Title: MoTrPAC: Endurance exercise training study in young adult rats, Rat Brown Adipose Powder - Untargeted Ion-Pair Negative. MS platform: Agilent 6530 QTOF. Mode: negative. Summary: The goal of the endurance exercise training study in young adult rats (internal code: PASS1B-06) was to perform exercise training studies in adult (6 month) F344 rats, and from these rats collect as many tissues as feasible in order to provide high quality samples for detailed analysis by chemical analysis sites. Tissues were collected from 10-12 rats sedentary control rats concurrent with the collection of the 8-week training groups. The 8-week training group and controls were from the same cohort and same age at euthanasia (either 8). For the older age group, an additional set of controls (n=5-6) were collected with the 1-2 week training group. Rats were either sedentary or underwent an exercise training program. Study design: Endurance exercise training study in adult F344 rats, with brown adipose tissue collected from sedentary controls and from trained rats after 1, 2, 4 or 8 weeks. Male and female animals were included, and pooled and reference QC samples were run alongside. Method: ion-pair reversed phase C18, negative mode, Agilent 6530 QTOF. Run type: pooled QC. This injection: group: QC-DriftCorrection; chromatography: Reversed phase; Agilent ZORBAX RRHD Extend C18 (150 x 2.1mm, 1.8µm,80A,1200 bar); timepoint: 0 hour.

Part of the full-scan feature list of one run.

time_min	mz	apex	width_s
8.52	1077.183	2.1e3	7
8.52	518.068	2.1e3	8
8.53	1062.666	8.4e3	6
8.53	59.959	5.9e3	4
8.53	450.041	5.4e3	12
8.53	1096.101	5.2e3	7
8.53	1059.157	5.0e3	7
8.53	1070.149	4.6e3	8
8.53	737.083	4.5e3	10
8.53	813.074	4.4e3	11
8.53	896.615	4.2e3	7
8.53	1140.106	3.7e3	7
8.53	885.624	3.5e3	6
8.53	63.455	3.4e3	5
8.53	888.633	3.3e3	7
8.53	316.075	3.2e3	5
8.53	59.802	3.1e3	5
8.53	672.127	3.1e3	6
8.53	61.618	3.1e3	5
8.53	61.856	3.0e3	4
8.53	61.697	3.0e3	5
8.53	61.063	2.8e3	4
8.53	61.222	2.7e3	4
8.53	61.116	2.6e3	5
8.53	61.168	2.6e3	4
8.53	688.517	2.5e3	5
8.53	464.973	2.4e3	12
8.53	60.117	2.4e3	4
8.53	61.777	2.4e3	5
8.53	59.908	2.2e3	4
8.53	663.135	2.1e3	5
8.55	793.045	7.2e3	8
8.55	300.107	6.7e3	6
8.55	461.996	5.4e3	10
8.55	443.987	4.3e3	8
8.55	1056.191	4.0e3	8
8.55	815.029	3.7e3	10
8.55	459.197	3.6e3	4
8.55	899.624	3.3e3	7
8.55	1160.138	3.2e3	9
8.55	666.108	3.1e3	5
8.55	88.041	2.4e3	5
8.55	65.234	2.1e3	5
8.55	146.083	2.1e3	9
8.57	794.059	8.4e3	11
8.57	1163.103	4.8e3	10
8.57	731.077	4.6e3	9
8.57	1081.139	3.5e3	8
8.57	96.970	2.9e3	11
8.57	1162.088	2.5e3	9
8.57	453.016	2.5e3	12
8.57	132.924	2.1e3	27
8.58	438.127	5.6e3	5
8.58	325.108	5.2e3	7
8.58	526.028	4.0e3	12
8.58	722.193	4.0e3	5
8.60	510.061	6.6e3	11
8.60	513.037	6.1e3	12
8.60	1169.121	5.2e3	11
8.60	885.056	4.4e3	9
8.60	816.044	3.3e3	10
8.60	529.003	3.1e3	12
8.60	532.044	2.6e3	12
8.60	375.131	2.4e3	5
8.60	530.959	2.3e3	12
8.60	1185.087	2.2e3	9
8.62	516.011	1.0e4	20
8.62	879.040	3.5e3	14
8.62	535.019	2.4e3	14
8.63	656.176	8.3e3	6
8.63	130.945	4.7e3	22
8.63	546.064	3.7e3	6
8.63	1011.310	3.0e3	10
8.65	394.090	7.7e3	6
8.65	411.041	4.0e3	4
8.65	594.971	2.8e3	15
8.67	600.988	4.5e3	15
8.68	855.225	5.8e3	5
8.68	362.051	3.3e3	25
8.76	685.966	2.5e3	15
8.78	161.914	4.0e3	22
8.78	219.978	3.8e3	25
8.78	299.007	3.6e3	19
8.78	141.017	2.5e3	26
8.80	381.009	2.4e3	26
8.85	217.003	5.2e3	27
8.85	143.992	2.9e3	24
8.86	280.159	3.4e3	15
8.86	222.952	2.3e3	15
8.93	326.193	2.2e3	31
8.95	225.927	3.8e3	20
8.95	245.034	2.1e3	8
8.96	124.984	3.9e3	13
8.98	582.191	6.1e3	6
8.98	413.023	3.0e3	6
9.03	940.203	3.6e3	6
9.05	306.077	2.1e3	10
9.06	844.360	2.9e3	7
9.06	733.051	2.2e3	7
9.08	667.064	7.5e3	7
9.10	740.085	3.5e3	8
9.10	1194.785	3.4e3	5
9.11	395.088	8.8e3	5
9.11	1166.274	7.9e3	5
9.11	1007.238	5.5e3	5
9.11	734.067	2.8e3	8
9.11	731.102	2.4e3	7
9.11	773.197	2.2e3	6
9.13	146.966	1.0e4	4
9.13	576.105	7.0e3	4
9.13	1188.256	5.9e3	4
9.13	980.189	4.6e3	10
9.15	117.020	9.4e3	5
9.15	485.102	7.3e3	5
9.15	625.160	2.6e3	4
9.15	214.988	2.3e3	4
9.16	338.066	5.2e3	5
9.18	350.038	6.5e3	4
9.18	979.161	2.8e3	11
9.18	1149.716	2.2e3	7
9.20	1149.213	3.5e3	10
9.20	1043.696	3.1e3	5
9.20	938.178	2.6e3	8
9.21	1150.689	6.7e3	5
9.21	1185.240	4.5e3	6
9.21	1151.189	4.0e3	6
9.21	483.021	3.1e3	6
9.21	974.206	2.7e3	6
9.21	387.972	2.6e3	8
9.21	304.062	2.5e3	6
9.23	341.085	7.9e3	5
9.23	923.103	7.5e3	8
9.23	1045.171	6.6e3	6
9.23	1194.865	6.6e3	6
9.23	1124.519	5.5e3	4
9.23	519.042	5.2e3	8
9.23	939.653	5.1e3	6
9.23	1124.852	5.1e3	4
9.23	1045.670	3.3e3	4
9.23	730.077	3.2e3	9
9.23	158.926	2.9e3	7
9.23	940.152	2.8e3	5
9.23	271.985	2.8e3	7
9.23	988.636	2.7e3	7
9.23	200.947	2.4e3	7
9.25	1065.665	1.1e4	8
9.25	960.147	1.0e4	7
9.25	629.135	9.0e3	7
9.25	536.068	5.8e3	6
9.25	120.981	5.1e3	9
9.25	564.064	3.3e3	9
9.25	1178.664	3.2e3	6
9.25	1073.151	3.1e3	10
9.25	1132.178	2.2e3	4
9.25	1134.137	2.1e3	7
9.26	1181.672	9.2e3	5
9.26	854.128	8.9e3	7
9.26	311.977	6.9e3	11
9.26	1182.173	5.0e3	5
9.26	1076.655	4.2e3	5
9.26	768.128	4.0e3	12
9.26	308.005	4.0e3	11
9.26	309.955	4.0e3	11
9.26	1192.662	3.3e3	8
9.26	967.628	2.5e3	7
9.26	1094.148	2.2e3	9
9.26	945.084	2.1e3	9
9.26	847.120	2.1e3	5
9.28	399.046	1.0e4	6
9.28	1092.121	8.0e3	9
9.28	881.085	6.7e3	9
9.28	557.093	6.6e3	11
9.28	523.013	6.6e3	10
9.28	670.049	5.4e3	10
9.28	970.637	5.1e3	6
9.28	1114.104	3.8e3	6
9.28	198.918	3.0e3	10
9.28	232.011	2.8e3	11
9.28	1087.144	2.8e3	7
9.28	459.014	2.5e3	11
9.30	676.064	1.1e4	6
9.30	163.937	5.4e3	6
9.30	1120.116	4.8e3	6
9.30	909.081	4.6e3	5
9.30	181.947	3.9e3	6
9.30	903.070	3.6e3	5
9.30	506.042	2.7e3	6
9.30	1044.697	2.3e3	9
9.30	1150.216	2.2e3	9
9.31	1057.191	9.1e3	6
9.31	528.024	4.4e3	5
9.31	295.006	4.1e3	6
9.31	761.041	2.8e3	4
9.31	868.135	2.1e3	4
9.33	698.118	7.7e3	5
9.33	1026.141	5.4e3	5
9.33	1048.124	4.8e3	4
9.33	635.122	4.7e3	4
9.33	1079.174	4.4e3	4
9.33	322.046	3.2e3	5
9.35	346.056	1.1e4	32
9.35	837.087	8.3e3	4
9.35	1009.102	6.9e3	4
9.35	820.048	5.3e3	5
9.35	987.119	5.1e3	4
9.35	626.052	4.1e3	5
9.36	622.070	7.1e3	6
9.36	1170.125	5.6e3	4
9.36	672.008	4.6e3	7
9.36	689.048	3.3e3	5
9.36	1179.193	3.2e3	4
9.36	643.118	2.8e3	6
9.36	1072.110	2.7e3	10
9.36	1192.107	2.2e3	4
9.38	133.015	7.0e3	7
9.38	1153.084	5.4e3	5
9.38	1028.145	3.9e3	8
9.38	289.018	3.6e3	5
9.38	650.032	2.3e3	9
9.38	665.990	2.2e3	6
9.40	706.000	4.6e3	6
9.41	691.052	9.5e3	7
9.41	644.029	3.4e3	6
9.41	953.137	3.2e3	7
9.41	1010.079	2.7e3	4
9.43	861.074	7.2e3	9
9.43	707.016	6.5e3	7
9.43	1142.117	4.2e3	5
9.43	704.042	3.7e3	8
9.43	710.058	2.9e3	8
9.43	726.031	2.5e3	8
9.45	1164.099	2.5e3	5
9.46	798.011	5.4e3	7
9.46	882.990	2.6e3	7
9.46	803.103	2.2e3	5
9.48	386.034	6.0e3	5
9.48	524.112	4.6e3	5
9.50	174.041	8.7e3	5
9.50	259.019	4.6e3	5
9.50	782.143	4.3e3	8
9.50	663.088	3.1e3	6
9.51	698.123	5.7e3	7
9.53	633.126	4.3e3	13
9.55	673.053	8.1e3	6
9.55	821.092	3.9e3	6
9.55	695.035	3.9e3	6
9.55	610.056	3.7e3	6
9.55	514.325	2.8e3	7
9.55	799.110	2.4e3	6
9.55	143.992	2.1e3	18
9.56	431.033	2.1e3	13
9.58	467.092	8.8e3	5
9.58	703.063	3.4e3	5
9.58	161.914	2.4e3	11
9.58	725.046	2.3e3	5
9.60	640.068	3.6e3	4
9.60	217.004	3.4e3	31
9.60	225.927	2.4e3	19
9.61	749.191	4.2e3	6
9.61	299.006	2.2e3	17
9.63	813.064	3.0e3	7
9.63	404.149	2.4e3	9
9.63	1177.157	2.2e3	11
9.65	750.002	8.5e3	6
9.65	791.083	7.7e3	7
9.65	1183.082	5.1e3	6
9.65	834.980	4.0e3	7
9.65	662.050	3.7e3	6
9.65	1177.066	3.5e3	5
9.65	576.075	2.7e3	7
9.65	919.957	2.3e3	7
9.65	743.985	2.2e3	6
9.66	659.009	5.4e3	7
9.66	810.051	4.8e3	5
9.66	382.101	4.5e3	6
9.66	1155.085	3.3e3	5
9.66	905.130	2.7e3	6
9.66	656.032	2.7e3	6
9.68	682.129	9.3e3	12
9.68	788.069	9.1e3	6
9.68	1023.070	6.0e3	7
9.68	687.051	3.5e3	7
9.70	115.005	3.5e3	5
9.70	1045.054	3.0e3	5
9.70	135.031	2.2e3	8
9.71	160.045	5.7e3	5
9.71	526.996	5.6e3	6
9.71	962.067	3.8e3	6
9.71	207.015	2.8e3	6
9.71	464.000	2.5e3	6
9.71	548.978	2.4e3	5
9.73	59.015	5.9e3	13
9.73	245.022	3.6e3	4
9.73	326.194	3.1e3	22
9.73	678.097	2.9e3	6
9.73	509.955	2.3e3	8
9.73	424.977	2.3e3	4
9.73	242.048	2.2e3	6
9.73	846.021	2.1e3	4
9.75	124.985	3.6e3	20
9.75	487.974	3.1e3	5
9.75	504.078	3.0e3	5
9.76	184.987	6.4e3	4
9.76	369.277	4.3e3	7
9.76	457.017	3.8e3	3
9.76	137.039	3.6e3	4
9.76	849.028	3.2e3	3
9.78	827.046	1.0e4	4
9.78	764.053	8.8e3	4
9.78	195.993	5.0e3	4
9.78	928.060	4.9e3	4
9.78	381.986	4.5e3	4
9.78	119.036	3.5e3	6
9.78	543.083	3.0e3	4
9.78	1185.092	2.8e3	7
9.78	953.102	2.7e3	4
9.78	379.073	2.4e3	5
9.78	697.147	2.4e3	14
9.78	124.009	2.3e3	7
9.80	282.955	2.8e3	4
9.80	477.039	2.4e3	5
9.80	539.986	2.4e3	4
9.81	670.049	6.6e3	5
9.81	216.911	6.1e3	5
9.81	1177.901	5.1e3	4
9.81	1079.935	4.0e3	4
9.81	456.809	2.9e3	4
9.81	444.025	2.7e3	7
9.81	575.008	2.6e3	4
9.81	709.114	2.3e3	6
9.83	336.860	5.4e3	5
9.83	79.959	2.4e3	5
9.85	904.018	8.5e3	5
9.85	1001.986	7.7e3	4
9.85	860.055	2.8e3	5
9.85	1121.935	2.7e3	4
9.85	1099.952	2.6e3	4
9.85	459.098	2.1e3	5
9.86	696.144	1.1e4	14
9.86	806.050	6.3e3	5
9.86	760.071	5.0e3	4
9.86	800.037	3.4e3	5
9.86	424.126	2.2e3	5
9.88	662.103	7.0e3	6
9.88	1124.063	3.7e3	4
9.88	280.159	3.0e3	68
9.88	725.097	2.8e3	6
9.88	1011.180	2.2e3	5
9.90	1026.095	7.5e3	4
9.90	545.973	7.1e3	6
9.90	1189.113	6.5e3	4
9.90	540.054	4.5e3	8
9.90	1169.097	3.8e3	7
9.90	771.078	3.8e3	6
9.90	567.954	2.7e3	6
9.91	1135.110	7.6e3	5
9.91	973.003	6.4e3	6
9.91	1089.130	4.4e3	5
9.91	951.019	4.3e3	5
9.91	1129.095	3.6e3	5
9.91	360.972	2.9e3	5
9.91	772.041	2.8e3	5
9.91	994.984	2.8e3	6
9.91	1157.091	2.5e3	4
9.93	788.001	9.6e3	6
9.93	1193.047	9.2e3	5
9.93	891.002	6.1e3	5
9.93	905.965	5.4e3	5
9.93	969.098	4.7e3	6
9.93	612.012	2.8e3	7
9.93	525.947	2.7e3	9
9.93	809.984	2.6e3	7
9.95	1021.091	9.5e3	6
9.95	530.007	5.5e3	8
9.95	594.061	4.7e3	7
9.95	441.041	4.7e3	7
9.95	657.058	4.5e3	8
9.95	526.966	4.2e3	8
9.95	868.070	3.6e3	5
9.95	614.927	2.4e3	9
9.95	869.052	2.1e3	7
9.95	1086.264	2.1e3	7
9.96	918.997	6.1e3	6
9.96	980.932	4.3e3	6
9.96	1003.974	2.9e3	5
9.96	977.933	2.8e3	5
9.96	912.982	2.8e3	7
9.96	978.932	2.8e3	6
9.96	637.058	2.7e3	9
9.96	550.902	2.4e3	8
9.96	974.939	2.3e3	6
9.98	780.033	8.1e3	5
9.98	553.902	3.6e3	6
9.98	376.119	3.1e3	8
9.98	551.903	2.4e3	7
9.98	802.016	2.3e3	5
10.00	353.005	5.3e3	6
10.00	617.959	3.8e3	15
10.00	673.970	3.2e3	8
10.01	640.031	8.3e3	5
